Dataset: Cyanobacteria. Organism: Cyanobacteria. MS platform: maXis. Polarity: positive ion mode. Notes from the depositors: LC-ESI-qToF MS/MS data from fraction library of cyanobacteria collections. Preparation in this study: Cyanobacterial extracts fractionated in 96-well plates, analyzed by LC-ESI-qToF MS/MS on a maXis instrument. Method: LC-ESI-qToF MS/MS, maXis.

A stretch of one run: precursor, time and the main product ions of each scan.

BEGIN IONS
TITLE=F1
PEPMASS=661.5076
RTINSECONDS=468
112.955 25
125.055 23
147.081 20
178.946 26
226.952 44
227.239 24
239.094 26
329.844 25
350.149 20
359.161 27
433.207 20
442.350 27
489.766 21
541.409 100
542.403 35
581.403 26
581.457 21
582.446 20
606.841 23
613.772 26
651.472 20
655.812 29
END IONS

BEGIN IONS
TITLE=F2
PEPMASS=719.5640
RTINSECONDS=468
150.101 57
176.033 84
226.953 84
329.172 58
420.273 94
422.306 62
451.304 67
465.352 81
476.940 57
494.135 62
503.217 68
508.376 58
543.318 64
599.451 100
600.445 61
624.953 78
636.285 55
640.443 59
716.409 61
716.576 62
717.103 59
717.485 61
END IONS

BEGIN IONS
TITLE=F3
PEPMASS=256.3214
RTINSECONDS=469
109.104 65
114.092 98
116.962 81
171.087 78
172.171 100
185.982 72
195.907 70
204.781 87
239.145 74
END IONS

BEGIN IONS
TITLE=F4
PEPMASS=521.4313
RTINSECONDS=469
134.095 4
189.113 4
261.156 4
294.065 5
389.714 5
409.673 4
421.348 4
423.338 4
440.803 4
441.300 4
441.356 100
442.354 36
443.356 8
444.363 4
445.851 4
452.239 4
479.254 4
489.347 5
506.333 5
518.318 4
518.502 4
519.325 5
END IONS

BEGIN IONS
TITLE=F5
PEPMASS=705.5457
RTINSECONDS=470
158.968 45
197.118 52
203.161 50
226.949 100
228.244 46
284.126 41
289.203 48
290.029 47
314.947 57
343.324 49
400.256 45
401.256 42
552.815 58
566.882 63
581.400 46
585.432 88
625.481 42
629.637 47
633.828 48
701.529 75
702.432 43
703.063 42
END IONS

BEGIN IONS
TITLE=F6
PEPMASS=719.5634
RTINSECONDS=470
119.082 33
194.101 46
303.128 34
318.811 60
338.926 42
345.078 50
350.902 45
408.655 37
449.008 36
559.403 40
599.448 100
606.140 34
615.454 36
637.367 45
647.416 34
649.295 36
657.423 39
661.347 39
675.374 34
676.388 35
696.904 42
706.883 42
END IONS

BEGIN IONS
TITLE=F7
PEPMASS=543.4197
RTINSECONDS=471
142.938 25
143.940 5
202.764 5
309.239 6
338.962 5
358.803 5
365.302 30
366.298 9
367.310 5
367.336 6
381.290 8
381.327 6
423.344 100
424.349 22
424.396 6
425.341 6
439.334 8
471.295 6
474.233 6
527.389 8
540.298 5
541.275 8
END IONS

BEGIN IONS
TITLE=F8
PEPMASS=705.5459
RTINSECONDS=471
164.058 25
191.138 33
265.963 28
285.144 31
291.227 25
344.879 24
381.252 30
381.284 34
398.884 25
405.384 37
432.935 30
526.266 25
543.284 51
556.405 32
585.442 55
586.441 100
599.390 25
605.470 27
617.322 24
625.425 28
637.456 32
691.720 29
END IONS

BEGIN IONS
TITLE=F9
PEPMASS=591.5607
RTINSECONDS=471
135.115 4
411.362 100
412.367 29
413.365 5
429.374 8
589.431 12
END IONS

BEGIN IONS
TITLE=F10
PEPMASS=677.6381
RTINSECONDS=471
159.136 31
175.031 26
257.239 45
268.944 33
355.216 30
398.356 30
423.352 26
468.349 29
480.414 29
499.421 28
541.214 28
543.290 100
543.360 27
544.297 26
547.253 26
598.430 35
598.490 43
599.385 26
599.490 69
613.410 29
660.471 32
675.367 46
END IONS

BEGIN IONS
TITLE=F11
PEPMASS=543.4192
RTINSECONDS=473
142.938 28
158.965 6
177.038 6
221.149 6
225.186 6
227.179 7
271.118 6
321.232 6
365.302 24
366.299 14
367.250 7
381.291 12
382.306 6
423.343 100
424.347 39
424.411 6
425.361 6
443.343 6
465.374 6
474.250 7
511.149 7
541.330 6
END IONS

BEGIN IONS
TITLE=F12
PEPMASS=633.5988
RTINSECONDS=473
97.102 67
177.115 85
185.080 77
229.111 69
285.281 69
320.876 89
362.922 85
378.344 80
423.350 67
496.899 84
498.915 69
501.001 67
507.767 80
516.391 72
541.224 90
554.467 82
559.416 70
569.302 79
613.479 95
614.486 100
631.322 67
631.394 89
END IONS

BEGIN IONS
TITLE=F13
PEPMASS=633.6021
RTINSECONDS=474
144.061 29
176.990 35
191.069 33
226.951 57
283.268 27
301.078 28
323.830 30
332.945 31
380.281 32
398.287 43
398.332 31
424.891 34
428.285 30
430.892 27
457.335 38
483.366 31
552.091 29
586.723 37
613.486 100
614.485 47
631.420 67
631.488 63
END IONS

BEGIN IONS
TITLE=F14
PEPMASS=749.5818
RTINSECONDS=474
115.080 34
158.960 32
171.001 33
175.115 38
227.232 58
253.072 38
255.146 42
270.983 31
285.273 42
287.001 31
289.098 31
339.886 39
360.879 40
423.343 37
543.289 55
547.202 37
550.441 31
629.463 100
648.472 37
685.433 35
703.037 33
747.486 37
END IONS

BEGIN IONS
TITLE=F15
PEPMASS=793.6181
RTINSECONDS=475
183.071 54
222.928 52
226.952 100
252.875 62
273.107 49
293.206 52
327.931 71
345.126 60
369.292 56
423.346 67
461.211 58
543.293 58
546.308 51
568.973 65
598.897 62
600.169 61
691.520 53
693.502 52
695.513 51
707.338 58
725.766 52
764.197 60
END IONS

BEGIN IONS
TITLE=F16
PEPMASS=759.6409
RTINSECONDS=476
158.962 18
184.971 19
218.117 19
222.901 18
366.894 17
413.266 22
425.362 17
431.313 21
481.810 18
484.969 17
526.375 18
560.862 17
610.267 23
625.117 19
643.483 24
661.482 100
662.489 24
689.385 22
690.390 22
706.867 20
716.443 18
756.479 17
END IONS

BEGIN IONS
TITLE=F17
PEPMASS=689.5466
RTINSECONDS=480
133.083 9
177.106 9
219.097 9
270.980 8
288.930 11
295.145 7
367.329 7
469.348 13
511.381 13
511.877 9
512.381 7
522.206 7
558.495 9
569.439 100
569.567 8
570.445 24
571.445 7
587.393 9
594.270 8
609.441 10
621.406 7
685.443 7
END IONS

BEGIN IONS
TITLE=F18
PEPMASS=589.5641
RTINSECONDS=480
95.089 92
121.064 74
161.130 82
191.132 80
247.212 94
249.247 88
260.067 76
263.270 78
273.146 80
279.184 74
380.392 86
395.153 100
399.059 82
411.355 76
412.380 78
413.391 80
468.366 78
572.410 80
572.982 74
577.314 82
586.487 76
587.385 82
END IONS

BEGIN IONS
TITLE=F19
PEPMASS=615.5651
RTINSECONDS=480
145.100 17
200.952 20
201.034 15
203.050 100
283.255 14
298.920 19
318.879 14
335.254 23
409.005 13
447.238 15
456.833 14
465.902 14
482.863 15
483.861 15
495.356 13
510.397 15
531.895 18
557.381 19
559.709 15
597.398 20
613.344 13
613.462 19
END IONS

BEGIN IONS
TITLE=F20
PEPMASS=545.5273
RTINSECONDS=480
113.095 66
155.066 47
167.061 48
177.112 53
214.084 62
226.950 53
303.159 68
348.420 80
349.055 75
392.354 44
423.336 70
440.832 51
451.498 57
481.284 56
528.390 51
543.164 49
543.286 100
543.321 63
END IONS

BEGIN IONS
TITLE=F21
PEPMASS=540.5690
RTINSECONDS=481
117.089 16
133.083 30
177.112 17
221.140 17
226.947 19
242.254 18
257.136 17
285.270 18
327.194 19
359.214 23
360.100 20
381.882 20
417.142 22
479.385 21
507.511 21
512.895 20
521.447 18
523.416 100
524.424 19
525.433 19
537.310 19
538.602 24
END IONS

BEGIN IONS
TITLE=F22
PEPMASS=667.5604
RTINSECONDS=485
147.116 5
158.965 7
226.950 14
257.121 5
302.049 5
398.908 5
431.921 6
462.221 6
487.343 6
506.271 6
535.417 6
535.831 6
551.278 6
586.006 7
587.449 100
588.454 47
589.458 17
602.864 9
664.465 5
665.278 6
665.440 6
665.535 5
END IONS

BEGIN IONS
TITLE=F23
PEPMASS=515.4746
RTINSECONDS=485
107.963 67
151.041 80
167.105 86
175.949 71
209.961 73
217.959 100
225.909 71
243.945 84
306.181 100
314.841 82
316.146 75
379.933 73
394.161 71
401.930 86
449.189 82
469.363 92
512.425 61
513.256 69
513.379 75
513.430 84
END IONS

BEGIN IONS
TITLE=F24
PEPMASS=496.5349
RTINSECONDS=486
90.975 10
134.093 15
170.990 10
177.117 11
196.138 14
242.269 12
272.857 14
284.170 11
284.203 11
285.279 10
291.206 12
299.113 16
311.205 13
327.212 11
356.910 14
357.052 10
357.083 10
479.390 39
480.397 36
481.403 11
493.361 10
494.565 100
END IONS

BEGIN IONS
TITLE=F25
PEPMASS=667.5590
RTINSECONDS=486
128.954 7
211.102 6
219.162 6
226.958 12
227.956 6
253.104 7
277.223 6
311.247 8
333.239 7
385.925 7
448.300 7
535.096 6
571.245 7
573.921 7
575.247 7
584.504 7
587.451 100
588.456 50
588.702 7
603.396 6
607.410 7
622.380 7
END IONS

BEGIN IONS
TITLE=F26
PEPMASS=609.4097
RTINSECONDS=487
397.344 41
453.233 35
461.222 34
476.222 42
477.227 36
489.221 45
499.227 36
503.232 43
504.243 41
506.262 34
513.225 49
516.249 48
531.238 71
533.250 49
549.262 43
550.255 100
559.228 75
577.241 57
591.256 41
592.262 52
595.490 35
607.376 39
END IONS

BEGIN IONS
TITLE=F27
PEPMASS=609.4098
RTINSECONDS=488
421.230 38
475.214 33
476.220 51
477.224 64
486.207 30
487.226 36
494.274 31
503.245 78
515.243 40
517.229 40
521.249 64
531.239 82
532.238 60
535.236 33
549.254 53
550.256 100
551.264 63
559.232 69
560.234 55
577.240 31
591.263 94
592.271 41
END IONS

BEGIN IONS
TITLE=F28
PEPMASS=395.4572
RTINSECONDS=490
95.086 36
97.106 33
121.104 36
126.136 33
130.073 66
132.094 36
133.096 47
145.101 100
157.098 40
157.132 34
159.117 59
161.130 35
173.128 34
187.151 68
199.140 53
275.276 34
289.286 60
301.285 36
315.302 54
329.321 35
379.654 45
393.208 83
END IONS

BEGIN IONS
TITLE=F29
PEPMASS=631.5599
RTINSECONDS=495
120.991 55
140.956 59
190.974 45
195.135 59
203.055 44
226.952 55
268.114 58
288.921 100
297.033 44
333.699 45
335.246 45
358.869 59
362.925 85
418.878 44
434.894 62
511.394 91
513.409 44
545.378 66
548.384 57
551.392 70
585.143 55
629.917 59
END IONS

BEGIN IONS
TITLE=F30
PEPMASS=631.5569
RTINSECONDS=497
190.131 26
203.051 100
212.003 27
267.115 24
275.201 23
304.938 23
333.198 24
349.170 27
362.928 31
430.909 25
439.099 25
466.817 23
496.827 25
497.373 24
511.392 25
551.417 22
593.979 29
622.230 24
628.378 23
629.315 36
629.416 32
629.543 23
END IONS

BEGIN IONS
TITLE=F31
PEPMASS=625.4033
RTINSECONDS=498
262.924 53
288.922 51
305.158 51
311.225 45
315.183 45
378.882 48
433.270 61
449.932 46
465.226 63
466.276 54
478.226 65
492.240 51
492.889 58
521.254 60
531.244 45
538.257 53
538.291 69
539.259 65
545.398 47
547.235 51
623.289 49
623.376 100
END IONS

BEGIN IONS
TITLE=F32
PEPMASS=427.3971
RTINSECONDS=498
226.958 100
242.944 41
243.115 42
266.885 56
282.792 45
284.166 46
288.918 55
355.178 51
371.797 42
384.177 40
387.176 64
411.314 53
END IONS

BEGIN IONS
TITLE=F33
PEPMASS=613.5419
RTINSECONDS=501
120.989 46
131.034 38
185.050 53
191.056 65
203.047 46
226.946 39
265.959 38
293.905 35
385.382 35
395.352 38
411.113 41
411.210 41
412.367 52
414.372 35
426.131 40
430.368 37
431.371 35
469.311 35
476.268 42
481.192 38
530.417 100
570.410 39
END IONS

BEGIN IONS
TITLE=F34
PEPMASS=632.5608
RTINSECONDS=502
133.066 24
136.088 28
141.056 33
203.051 100
204.053 26
207.131 29
209.077 26
226.953 86
308.239 28
362.927 40
451.221 25
511.417 33
533.173 27
563.233 31
565.545 27
590.950 26
613.409 33
614.410 26
628.901 29
629.401 28
629.520 30
630.439 36
END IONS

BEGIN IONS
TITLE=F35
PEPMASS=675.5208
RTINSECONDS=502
165.040 62
226.951 59
264.932 68
270.973 52
288.915 52
306.258 73
331.070 52
362.930 62
401.360 52
429.303 51
446.835 52
497.823 52
501.434 59
512.415 84
530.057 56
545.794 56
555.422 100
595.898 67
610.711 54
614.415 54
672.396 56
672.938 57
END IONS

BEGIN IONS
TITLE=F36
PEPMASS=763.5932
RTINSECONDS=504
194.938 69
198.898 71
215.959 77
216.770 69
283.177 66
323.862 58
396.939 71
492.886 74
501.238 60
511.068 58
519.496 79
538.746 68
557.387 65
560.845 65
591.844 65
610.799 68
643.476 100
662.311 77
694.385 66
694.676 66
718.417 60
743.072 65
END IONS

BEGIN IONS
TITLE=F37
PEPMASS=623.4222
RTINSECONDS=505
158.968 49
226.951 78
244.214 50
395.929 45
446.230 53
476.259 60
477.226 76
503.232 82
504.244 62
521.256 61
527.239 50
531.236 48
532.261 66
545.217 56
549.252 68
549.467 48
550.256 100
560.244 61
594.247 45
605.269 64
620.430 58
621.421 77
END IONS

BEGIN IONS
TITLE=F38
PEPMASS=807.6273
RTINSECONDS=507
226.950 100
327.928 68
365.197 54
367.238 75
414.015 59
481.418 59
534.883 58
537.943 65
553.233 55
560.855 55
567.277 54
602.337 56
637.171 89
655.263 58
670.318 56
675.388 82
679.198 54
688.538 62
693.884 54
706.509 70
774.992 55
790.797 55
END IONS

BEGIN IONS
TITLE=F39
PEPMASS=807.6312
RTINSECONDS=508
140.107 100
192.145 75
226.947 68
226.971 88
381.089 70
481.373 56
521.916 61
532.892 79
553.265 56
566.154 72
578.234 72
585.130 77
601.136 74
603.348 65
608.255 67
619.629 63
623.170 82
636.438 63
643.369 75
718.908 70
736.259 70
754.414 68
END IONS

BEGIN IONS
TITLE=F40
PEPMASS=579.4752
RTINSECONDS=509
129.986 5
176.045 8
220.926 7
226.956 6
273.152 5
285.234 7
332.023 5
362.930 6
442.865 7
499.133 6
499.395 100
500.399 46
501.395 9
501.445 6
508.207 5
510.272 6
512.267 7
571.417 5
576.322 6
576.419 5
577.416 11
577.847 6
END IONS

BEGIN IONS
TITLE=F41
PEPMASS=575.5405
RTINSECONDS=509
145.099 9
242.129 9
247.212 8
286.276 7
288.922 8
329.320 7
370.858 8
437.909 6
442.300 6
454.366 7
477.410 15
478.415 11
486.250 7
494.433 12
499.289 7
499.395 100
531.221 7
546.212 7
573.345 8
573.392 9
573.441 7
573.841 8
END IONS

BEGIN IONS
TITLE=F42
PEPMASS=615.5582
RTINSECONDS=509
109.062 47
179.145 59
222.981 52
235.061 52
240.911 48
256.231 53
256.263 69
288.915 39
297.137 57
339.985 46
401.300 48
415.884 43
431.173 60
438.992 40
566.259 39
567.297 47
584.362 58
601.361 53
611.371 47
612.303 48
613.334 74
613.436 100
END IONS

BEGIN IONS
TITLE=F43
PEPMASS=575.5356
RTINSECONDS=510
147.110 5
171.122 6
173.811 6
227.229 6
265.959 7
286.273 6
288.922 5
306.885 6
396.373 6
402.768 6
413.372 5
419.193 5
477.404 11
478.433 5
480.886 6
495.457 6
499.394 100
500.399 19
525.336 7
531.286 6
537.426 6
539.412 7
END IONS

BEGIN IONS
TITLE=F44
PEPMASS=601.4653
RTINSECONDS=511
121.044 6
132.986 4
142.900 5
142.937 6
168.114 5
261.211 4
289.687 5
293.118 4
301.037 5
423.339 22
424.348 7
432.029 5
439.332 5
481.386 100
482.387 25
497.382 6
498.912 5
512.325 4
552.692 6
574.419 5
587.483 5
599.753 5
END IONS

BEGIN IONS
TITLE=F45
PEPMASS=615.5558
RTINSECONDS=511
109.101 42
151.920 40
191.020 56
205.074 43
257.935 42
263.987 39
264.084 42
295.980 47
311.303 42
336.112 39
352.660 49
385.847 40
399.843 50
404.364 48
451.227 45
486.220 47
519.044 41
531.291 45
585.863 49
612.277 51
613.327 80
613.432 100
END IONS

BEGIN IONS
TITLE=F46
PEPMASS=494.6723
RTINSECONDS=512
199.153 53
226.948 100
228.145 43
265.969 45
270.309 72
288.911 74
353.183 54
397.253 52
400.026 57
421.421 53
423.203 45
430.909 54
437.231 53
452.858 53
453.282 48
459.253 69
463.274 52
467.795 49
475.287 52
477.432 49
489.199 48
492.307 61
END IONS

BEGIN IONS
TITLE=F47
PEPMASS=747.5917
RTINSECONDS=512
226.953 32
265.976 21
293.172 21
305.249 24
336.925 25
484.874 21
505.341 24
569.208 30
585.425 25
615.431 32
616.444 33
621.315 23
627.474 100
628.483 51
629.475 32
631.399 28
646.504 28
699.389 24
705.702 26
730.543 24
730.877 21
743.459 25
END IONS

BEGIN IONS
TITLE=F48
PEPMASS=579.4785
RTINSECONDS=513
129.161 4
171.091 6
206.164 6
207.053 5
226.947 5
228.076 6
255.210 5
265.100 6
305.211 5
332.274 6
427.233 5
430.921 5
468.889 5
481.379 5
499.393 100
499.460 6
499.512 5
499.943 5
500.399 59
501.417 14
511.915 5
534.331 5
END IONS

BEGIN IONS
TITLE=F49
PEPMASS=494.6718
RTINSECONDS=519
213.076 56
222.929 62
226.947 100
268.306 56
287.256 64
288.924 85
338.803 55
349.147 70
433.393 61
437.239 77
451.287 56
459.311 59
END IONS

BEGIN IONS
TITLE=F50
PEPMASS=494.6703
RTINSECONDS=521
149.028 88
158.962 67
173.089 65
242.280 79
270.320 74
288.931 75
307.235 67
360.858 81
362.921 100
373.224 88
373.767 91
382.842 67
391.238 72
410.950 68
412.743 77
427.869 91
430.916 65
471.186 61
474.470 79
475.845 79
492.385 65
END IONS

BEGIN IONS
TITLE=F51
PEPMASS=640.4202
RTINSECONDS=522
156.930 40
229.118 59
256.124 38
294.934 38
347.290 37
371.178 37
445.241 37
465.218 43
467.226 59
477.258 44
493.257 62
494.257 100
503.234 56
503.277 38
521.253 66
523.242 56
524.259 39
537.291 42
538.255 63
549.249 72
565.245 57
637.371 52
END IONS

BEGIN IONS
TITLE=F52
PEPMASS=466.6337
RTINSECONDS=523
163.076 54
194.929 53
200.956 85
213.893 58
240.227 79
243.933 50
254.150 100
264.939 60
270.320 71
288.917 49
288.951 54
304.205 54
341.280 50
375.854 61
383.157 49
395.374 49
414.803 82
427.321 58
427.416 50
463.772 53
464.159 49
464.275 51
END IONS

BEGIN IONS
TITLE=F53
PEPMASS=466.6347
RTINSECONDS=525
133.083 40
232.124 43
239.149 45
242.287 39
265.166 51
265.952 41
283.172 95
339.202 43
376.332 56
379.136 41
395.270 49
439.807 43
451.370 44
463.780 100
464.297 51
END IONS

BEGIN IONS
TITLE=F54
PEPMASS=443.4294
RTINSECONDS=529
220.989 25
242.927 27
264.130 25
338.887 26
351.205 31
397.044 22
402.259 31
403.053 22
421.177 27
427.355 28
429.330 22
431.658 24
433.210 26
440.344 20
440.918 23
441.164 25
441.268 100
441.309 29
441.386 27
441.766 61
END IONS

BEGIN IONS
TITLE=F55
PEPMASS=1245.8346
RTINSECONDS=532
242.923 4
273.055 5
318.187 5
349.205 6
351.044 4
485.330 5
531.232 6
605.268 8
605.311 8
606.269 5
607.273 4
623.284 100
624.288 46
625.291 14
626.275 6
647.495 5
648.412 5
671.237 7
922.590 5
936.939 5
1116.616 4
1241.032 5
END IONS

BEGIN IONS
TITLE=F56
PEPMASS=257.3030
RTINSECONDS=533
100.104 80
103.079 92
104.079 66
109.066 90
109.102 61
111.081 74
115.081 90
125.104 97
139.148 84
145.116 74
147.112 84
162.073 71
177.162 77
179.959 82
187.058 66
187.172 71
189.124 62
191.173 59
215.200 61
221.131 69
235.150 100
240.263 69
END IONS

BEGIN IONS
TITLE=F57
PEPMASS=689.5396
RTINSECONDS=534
138.099 80
142.091 59
158.957 54
179.066 69
219.174 63
235.995 44
279.058 59
285.130 56
468.962 56
476.360 49
487.366 53
508.426 54
526.451 49
535.284 61
569.440 100
569.831 50
610.417 45
615.416 45
647.505 45
683.193 44
685.353 53
687.475 49
END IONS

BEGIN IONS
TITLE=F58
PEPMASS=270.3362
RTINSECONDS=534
134.106 90
135.112 72
158.955 86
173.004 72
185.895 70
189.877 74
194.117 100
209.048 82
227.052 76
238.122 84
268.168 90
END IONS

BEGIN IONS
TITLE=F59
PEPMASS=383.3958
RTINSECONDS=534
123.115 75
149.057 98
157.081 94
313.195 81
314.208 65
331.194 60
331.208 58
332.223 71
340.331 69
344.772 100
364.183 96
379.821 71
381.196 90
381.335 81
END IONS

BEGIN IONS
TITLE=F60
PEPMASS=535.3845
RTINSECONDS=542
128.953 31
132.040 31
339.201 28
419.112 28
420.192 35
433.195 49
434.210 30
435.249 100
436.259 59
447.215 63
448.222 35
462.236 31
475.269 28
492.240 41
506.231 58
507.270 100
508.273 38
509.278 48
532.414 40
533.257 46
533.377 45
533.789 31
END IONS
